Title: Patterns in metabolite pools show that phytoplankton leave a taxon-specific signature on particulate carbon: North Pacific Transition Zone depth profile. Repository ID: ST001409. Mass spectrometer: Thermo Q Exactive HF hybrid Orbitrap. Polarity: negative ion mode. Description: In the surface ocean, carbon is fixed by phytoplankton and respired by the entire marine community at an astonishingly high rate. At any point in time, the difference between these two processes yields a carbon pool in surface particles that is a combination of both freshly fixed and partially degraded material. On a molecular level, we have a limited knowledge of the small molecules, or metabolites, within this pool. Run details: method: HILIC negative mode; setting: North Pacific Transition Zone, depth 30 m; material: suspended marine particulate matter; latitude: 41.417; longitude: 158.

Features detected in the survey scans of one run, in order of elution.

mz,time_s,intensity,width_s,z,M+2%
569.661,655,2.6e4,8,-,-
547.488,655,2.2e4,20,-,-
512.999,655,2.0e4,7,3,-
182.943,655,1.9e4,10,-,-
566.001,655,1.5e4,8,-,-
146.866,656,4.7e5,14,-,-
144.869,656,4.6e5,15,-,-
357.982,656,3.7e5,18,-,-
694.669,656,2.6e5,13,1,-
428.320,656,1.4e5,10,-,-
162.838,656,1.1e5,4,-,-
446.654,656,8.2e4,10,-,-
425.658,656,7.8e4,7,-,-
660.664,656,7.7e4,15,-,-
463.655,656,7.3e4,10,-,-
781.675,656,6.5e4,11,-,-
803.338,656,6.2e4,13,-,-
410.653,656,5.8e4,12,-,-
210.932,656,4.1e4,7,-,-
392.319,656,3.9e4,9,-,-
674.338,656,3.6e4,11,-,-
132.886,656,3.5e4,12,-,-
534.328,656,3.2e4,12,-,-
461.660,656,3.0e4,11,-,-
697.663,656,3.0e4,13,-,-
549.333,656,2.5e4,8,-,-
154.017,657,5.9e5,7,-,-
409.987,657,4.2e5,21,-,-
382.487,657,2.7e5,17,-,-
496.995,657,1.6e5,10,-,-
552.661,657,1.4e5,11,-,-
444.657,657,1.2e5,9,-,-
300.984,657,8.8e4,21,-,-
481.324,657,8.4e4,10,-,-
429.652,657,6.6e4,9,-,-
640.334,657,5.7e4,10,-,-
804.669,657,3.5e4,11,-,-
533.660,657,3.2e4,14,-,-
390.988,657,3.0e4,12,-,-
260.078,657,2.7e4,4,-,-
